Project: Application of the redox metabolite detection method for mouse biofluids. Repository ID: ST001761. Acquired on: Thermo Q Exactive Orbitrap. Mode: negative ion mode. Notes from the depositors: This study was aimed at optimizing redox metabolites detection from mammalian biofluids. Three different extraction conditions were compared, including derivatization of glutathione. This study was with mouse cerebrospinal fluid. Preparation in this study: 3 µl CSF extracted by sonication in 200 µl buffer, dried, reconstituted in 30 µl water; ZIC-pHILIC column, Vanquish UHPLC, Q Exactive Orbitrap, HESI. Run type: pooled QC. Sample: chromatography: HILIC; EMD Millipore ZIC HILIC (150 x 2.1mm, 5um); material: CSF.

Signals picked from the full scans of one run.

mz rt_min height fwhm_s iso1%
377.034 7.96 1.4e5 21 -
507.058 7.96 6.0e4 12 -
535.052 7.96 5.6e4 12 -
353.036 7.96 4.9e4 14 -
214.956 7.96 4.9e4 12 -
418.996 7.96 4.0e4 12 -
381.000 7.96 3.4e4 9 -
341.018 7.98 1.9e5 13 11
135.024 7.99 4.8e5 9 -
239.004 7.99 2.6e5 23 -
162.839 7.99 9.5e4 28 -
133.014 7.99 8.9e4 65 -
160.842 7.99 7.4e4 27 -
379.003 7.99 6.5e4 12 -
479.063 7.99 5.9e4 12 -
116.983 7.99 5.6e4 32 -
351.055 7.99 4.8e4 13 -
101.005 7.99 3.9e4 18 -
90.028 7.99 3.8e4 12 -
323.079 8.01 5.8e4 18 -
98.967 8.01 6.0e5 24 -
211.001 8.01 9.3e4 16 -
134.988 8.01 8.8e4 7 -
169.087 8.01 4.6e4 9 -
321.044 8.04 5.7e5 13 11
117.019 8.04 5.0e5 6 -
161.026 8.04 9.6e4 18 -
135.012 8.04 9.3e4 12 -
179.056 8.04 5.2e4 23 -
340.204 8.04 5.2e4 4 -
194.997 8.04 5.1e4 10 -
226.938 8.04 4.8e4 7 -
310.998 8.04 3.9e4 4 -
334.992 8.04 3.8e4 4 -
329.062 8.04 3.7e4 4 -
357.030 8.04 3.4e4 4 -
135.044 8.06 9.0e4 9 -
316.991 8.06 6.9e4 15 -
202.036 8.06 6.6e4 34 -
249.025 8.06 4.9e4 6 -
158.993 8.06 4.8e4 7 -
310.050 8.06 4.1e4 14 -
367.050 8.06 4.1e4 4 -
343.052 8.06 3.5e4 12 -
271.067 8.09 4.2e5 12 -
92.928 8.09 2.0e5 27 -
353.054 8.09 1.5e5 7 -
94.925 8.09 1.4e5 28 -
145.007 8.09 1.3e5 9 -
320.998 8.09 1.0e5 16 -
249.042 8.09 9.6e4 4 -
351.008 8.09 8.4e4 15 -
391.001 8.09 7.6e4 12 -
323.060 8.09 6.5e4 8 -
451.069 8.09 6.5e4 10 -
362.054 8.09 5.0e4 4 -
331.028 8.09 5.0e4 4 -
295.013 8.09 4.9e4 7 -
246.057 8.09 4.7e4 16 -
445.052 8.09 3.7e4 7 -
426.937 8.11 2.1e5 3 14
586.992 8.11 8.4e4 3 -
334.059 8.11 6.2e4 37 -
345.068 8.11 3.3e4 7 -
313.023 8.11 6.2e5 12 8
546.958 8.11 4.7e5 18 -
138.986 8.11 4.6e5 6 -
229.987 8.11 4.1e5 3 -
309.046 8.11 3.8e5 17 -
790.942 8.11 3.1e5 6 -
308.067 8.11 2.1e5 13 -
416.947 8.11 1.6e5 3 -
350.976 8.11 1.3e5 3 -
129.056 8.11 1.0e5 256 -
260.993 8.11 1.0e5 3 -
276.987 8.11 8.9e4 3 -
157.012 8.11 8.3e4 27 -
548.954 8.11 6.5e4 16 -
350.054 8.11 6.0e4 11 -
321.985 8.11 5.2e4 3 -
250.947 8.11 4.8e4 18 -
311.062 8.11 3.9e4 6 -
351.073 8.11 3.7e4 6 -
192.989 8.14 5.3e5 21 -
147.018 8.14 3.3e5 18 -
145.008 8.14 2.1e5 6 -
194.986 8.14 2.0e5 19 -
250.980 8.14 9.4e4 3 -
182.988 8.14 9.3e4 18 -
288.041 8.14 8.1e4 11 -
244.023 8.14 7.2e4 19 -
127.004 8.14 6.8e4 53 -
283.056 8.14 5.5e4 3 -
408.967 8.14 5.1e4 12 -
194.997 8.14 4.6e4 6 -
272.070 8.14 4.0e4 7 -
224.941 8.14 4.0e4 6 -
352.058 8.14 4.0e4 10 -
172.143 8.14 3.4e4 9 -
105.019 8.16 2.8e5 68 -
157.037 8.16 8.9e4 10 -
134.047 8.16 7.2e4 9 -
216.993 8.16 7.2e4 17 -
116.007 8.16 5.1e4 18 -
252.944 8.16 3.7e4 12 -
145.009 8.19 1.9e5 12 -
287.038 8.19 1.4e5 16 -
273.959 8.19 1.1e5 11 -
238.007 8.19 8.1e4 11 -
182.010 8.19 7.1e4 12 -
145.022 8.19 6.4e4 14 -
167.988 8.19 5.7e4 15 -
200.020 8.19 5.6e4 6 -
338.045 8.19 4.0e4 14 -
316.982 8.19 3.6e4 24 -
282.055 8.21 1.6e5 10 -
547.961 8.21 1.2e5 18 -
315.057 8.21 1.1e5 15 -
352.070 8.21 8.0e4 12 -
136.863 8.21 6.2e4 38 -
72.993 8.21 5.2e4 8 -
292.039 8.21 4.3e4 11 -
204.981 8.21 4.2e4 6 -
159.066 8.21 4.0e4 6 -
103.040 8.21 3.5e4 8 -
303.034 8.23 9.4e4 12 16
348.056 8.23 8.6e4 13 33
180.991 8.24 2.4e5 19 -
337.041 8.24 2.2e5 15 -
145.020 8.24 2.2e5 15 -
214.997 8.24 2.1e5 21 -
289.037 8.24 2.1e5 12 11
145.019 8.24 1.6e5 21 -
323.043 8.24 1.2e5 11 -
247.994 8.24 7.5e4 16 -
202.973 8.24 6.5e4 15 -
122.025 8.24 6.3e4 57 -
154.999 8.24 6.2e4 9 -
411.978 8.24 5.6e4 9 -
318.064 8.24 5.5e4 14 -
185.082 8.24 5.1e4 41 -
343.029 8.24 4.2e4 6 -
186.978 8.24 3.9e4 6 -
161.009 8.26 2.5e5 56 -
128.997 8.26 6.4e4 26 -
338.073 8.26 3.7e4 6 -
156.967 8.26 3.3e4 6 -
363.038 8.28 1.5e5 3 14
531.943 8.28 9.3e4 5 -
381.049 8.28 7.3e4 8 -
261.980 8.28 5.4e4 4 -
391.033 8.28 4.8e4 5 -
362.042 8.28 3.8e4 5 -
426.937 8.29 5.9e5 3 19
138.986 8.29 5.7e5 6 -
229.987 8.29 4.5e5 3 10
260.993 8.29 3.7e5 3 12
178.992 8.29 2.6e5 6 -
350.976 8.29 2.4e5 3 10
416.947 8.29 2.3e5 3 -
276.987 8.29 2.0e5 3 -
309.916 8.29 2.0e5 18 -
586.993 8.29 1.9e5 3 -
144.006 8.29 1.5e5 26 -
321.985 8.29 1.4e5 3 -
458.910 8.29 1.4e5 4 -
275.013 8.29 1.3e5 3 -
362.994 8.29 1.2e5 3 -
277.996 8.29 1.0e5 3 -
275.979 8.29 8.6e4 4 -
364.991 8.29 8.4e4 3 -
398.957 8.29 8.0e4 3 -
303.975 8.29 7.7e4 3 -
191.039 8.29 6.9e4 21 -
343.967 8.29 5.1e4 3 -
362.054 8.29 5.1e4 3 -
325.095 8.29 5.1e4 12 -
277.944 8.29 4.9e4 5 -
381.970 8.29 4.8e4 3 -
369.004 8.29 4.5e4 3 -
305.032 8.29 4.1e4 4 -
144.030 8.29 4.0e4 21 -
472.942 8.29 4.0e4 4 -
185.118 8.29 3.9e4 23 -
87.045 8.31 1.7e5 99 -
200.174 8.31 4.8e4 26 -
222.992 8.31 4.5e4 9 -
150.002 8.31 3.5e4 36 -
396.970 8.34 3.3e5 7 -
88.040 8.34 1.5e5 23 -
145.009 8.34 9.1e4 11 -
160.025 8.34 8.2e4 24 -
213.186 8.34 5.8e4 44 -
185.013 8.34 4.8e4 17 -
249.991 8.34 3.8e4 4 -
365.975 8.34 3.7e4 6 -
358.040 8.36 3.8e4 12 -
181.072 8.36 2.7e5 18 8
151.004 8.36 9.6e4 9 -
200.020 8.36 3.9e4 15 -
297.023 8.36 3.4e4 11 -
172.143 8.36 3.3e4 15 -
198.954 8.39 4.0e4 15 -
249.042 8.41 6.7e4 5 -
166.041 8.41 3.8e4 15 -
426.937 8.44 4.0e5 4 18
259.984 8.44 3.0e5 4 -
334.047 8.44 1.6e5 3 -
363.038 8.44 1.5e5 3 -
259.977 8.44 1.5e5 4 14
175.044 8.44 1.3e5 26 -
229.987 8.44 1.3e5 4 -
586.993 8.44 1.2e5 5 16
154.015 8.44 1.2e5 38 -
350.976 8.44 1.1e5 4 -
276.987 8.44 1.0e5 4 -
332.062 8.44 9.8e4 4 -
321.985 8.44 9.1e4 4 -
275.041 8.44 7.6e4 26 -
302.052 8.44 6.8e4 5 -
364.991 8.44 6.6e4 4 -
275.013 8.44 6.4e4 5 -
381.049 8.44 5.9e4 4 -
458.910 8.44 5.4e4 3 -
102.056 8.44 5.1e4 39 -
125.900 8.44 5.0e4 15 -
277.996 8.44 5.0e4 5 -
270.946 8.44 4.9e4 5 -
531.943 8.44 4.6e4 3 -
390.049 8.44 4.5e4 5 -
294.994 8.44 4.4e4 30 -
362.054 8.44 4.4e4 4 -
222.982 8.44 4.2e4 4 -
155.108 8.44 4.2e4 27 -
404.045 8.44 3.9e4 17 -
272.944 8.44 3.8e4 5 -
380.065 8.44 3.6e4 4 -
136.004 8.44 3.4e4 12 -
320.063 8.46 3.7e4 30 -
151.004 8.46 1.5e5 6 -
305.052 8.46 6.5e4 13 -
246.026 8.46 5.1e4 16 -
290.088 8.46 3.9e4 13 -
135.945 8.46 3.8e4 20 -
90.971 8.49 1.2e5 44 -
133.087 8.49 6.9e4 44 -
366.068 8.49 3.8e4 21 -
169.014 8.51 4.0e5 21 -
319.031 8.51 6.3e4 26 -
122.968 8.51 4.6e4 17 -
127.076 8.51 4.0e4 6 -
162.041 8.51 3.9e4 15 -
116.960 8.51 3.9e4 35 -
141.092 8.51 3.4e4 6 -
111.009 8.54 6.1e5 11 -
212.002 8.54 4.3e4 15 -
193.024 8.54 3.6e4 21 -
99.045 8.54 3.6e4 35 -
201.052 8.56 3.3e5 17 -
297.883 8.56 1.6e5 32 -
166.999 8.56 1.3e5 20 -
607.939 8.56 1.0e5 20 29
141.031 8.56 5.9e4 17 -
304.068 8.56 5.0e4 8 -
563.950 8.56 4.2e4 42 -
363.038 8.58 4.2e5 3 -
586.993 8.58 4.0e5 3 -
334.047 8.58 3.2e5 3 -
531.943 8.58 2.3e5 3 -
332.062 8.58 2.2e5 3 -
278.056 8.58 2.1e5 3 -
381.049 8.58 1.6e5 3 -
362.054 8.58 1.5e5 3 -
302.052 8.58 1.3e5 3 -
398.956 8.58 1.3e5 3 -
391.034 8.58 1.2e5 3 -
362.042 8.58 1.2e5 3 -
380.065 8.58 1.1e5 3 -
277.944 8.58 9.9e4 3 -
306.052 8.58 8.3e4 3 -
390.049 8.58 7.3e4 3 -
380.048 8.58 7.0e4 18 -
409.044 8.58 6.6e4 3 -
353.053 8.58 6.4e4 3 -
334.059 8.58 6.3e4 3 -
228.999 8.58 6.2e4 12 -
352.070 8.58 5.7e4 3 -
250.145 8.58 5.0e4 25 -
408.059 8.58 3.9e4 11 -
178.992 8.59 6.2e5 6 -
276.987 8.59 6.1e5 3 -
416.947 8.59 6.0e5 3 14
350.976 8.59 5.1e5 3 -
321.985 8.59 4.7e5 3 -
110.991 8.59 4.1e5 6 -
198.990 8.59 3.7e5 36 12
275.013 8.59 2.9e5 3 -
364.991 8.59 2.8e5 3 37
362.993 8.59 2.8e5 3 -
199.983 8.59 2.5e5 36 -
303.975 8.59 2.4e5 3 -
100.986 8.59 2.2e5 44 -
275.979 8.59 2.0e5 3 -
277.996 8.59 1.9e5 3 -
151.004 8.59 1.8e5 9 -
122.991 8.59 1.7e5 6 -
168.012 8.59 1.7e5 17 -
273.976 8.59 1.7e5 3 -
106.996 8.59 1.7e5 6 -
151.040 8.59 1.6e5 168 -
365.975 8.59 1.3e5 3 -
123.999 8.59 1.2e5 11 -
123.902 8.59 1.2e5 42 -
343.968 8.59 1.2e5 3 -
261.980 8.59 1.1e5 3 -
584.977 8.59 1.0e5 3 -
237.124 8.59 8.8e4 41 -
303.465 8.59 8.6e4 21 -
137.967 8.59 7.9e4 24 -
401.058 8.59 7.5e4 16 -
326.188 8.59 7.5e4 4 -
309.064 8.59 6.7e4 3 -
460.903 8.59 6.2e4 3 -
231.062 8.59 5.6e4 9 -
410.959 8.59 5.5e4 3 -
181.992 8.59 5.2e4 4 -
456.940 8.59 5.1e4 3 -
255.992 8.59 5.0e4 8 -
224.083 8.59 5.0e4 3 -
90.028 8.59 5.0e4 21 -
228.205 8.59 5.0e4 19 -
381.970 8.59 4.9e4 3 -
361.057 8.59 4.6e4 4 -
312.172 8.59 4.5e4 38 -
116.080 8.59 4.4e4 20 -
337.205 8.59 4.2e4 4 -
227.071 8.59 4.1e4 9 -
459.327 8.59 4.0e4 3 -
220.147 8.59 3.9e4 6 -
94.993 8.59 3.8e4 36 -
282.033 8.59 3.7e4 11 -
151.994 8.59 3.6e4 21 -
144.002 8.59 3.5e4 9 -
135.035 8.59 3.4e4 8 -
308.099 8.61 6.0e5 14 -
217.030 8.61 2.4e5 17 -
295.885 8.61 2.2e5 28 -
127.999 8.61 1.4e5 39 -
283.030 8.61 1.2e5 13 -
152.981 8.61 1.1e5 27 -
322.083 8.61 7.9e4 12 -
123.009 8.61 6.0e4 30 -
213.002 8.61 5.4e4 24 -
249.025 8.61 5.0e4 12 -
216.036 8.61 4.8e4 15 -
108.004 8.61 4.2e4 27 -
137.024 8.61 3.7e4 29 -
378.085 8.61 3.7e4 3 -
178.096 8.61 3.6e4 18 -
236.005 8.63 4.2e4 18 -
101.024 8.64 6.1e5 11 -
381.981 8.64 1.6e5 27 20
172.958 8.64 1.2e5 36 -
347.026 8.64 1.2e5 19 14
96.977 8.64 1.0e5 68 -
169.087 8.64 3.8e4 14 -
212.002 8.64 3.4e4 11 -
254.015 8.66 1.9e5 21 -
143.035 8.66 1.4e5 28 -
323.079 8.68 2.5e5 13 -
353.073 8.68 5.0e4 12 -
383.986 8.69 5.2e5 15 17
379.069 8.69 3.5e5 15 -
195.051 8.69 3.0e5 15 -
367.106 8.69 2.3e5 12 17
148.033 8.69 1.4e5 28 -
378.073 8.69 8.7e4 15 -
309.102 8.69 7.0e4 10 -
366.110 8.69 6.6e4 11 -
397.080 8.69 6.2e4 14 -
182.010 8.69 6.1e4 15 -
103.999 8.69 4.3e4 29 -
232.925 8.69 4.0e4 4 -
149.046 8.69 3.9e4 14 -
125.900 8.69 3.7e4 8 -
187.061 8.69 3.5e4 11 -
353.090 8.71 3.0e5 9 11
365.054 8.71 8.7e4 14 15
394.987 8.71 7.1e4 6 -
333.047 8.71 5.9e4 12 -
278.056 8.71 4.8e4 5 -
405.029 8.71 3.8e4 28 -
790.942 8.71 4.4e5 5 -
219.070 8.71 3.4e5 15 33
229.987 8.71 1.5e5 3 -
394.944 8.71 9.7e4 3 -
352.094 8.71 8.6e4 9 -
123.061 8.71 8.1e4 14 -
276.987 8.71 8.0e4 3 -
184.991 8.71 7.0e4 17 -
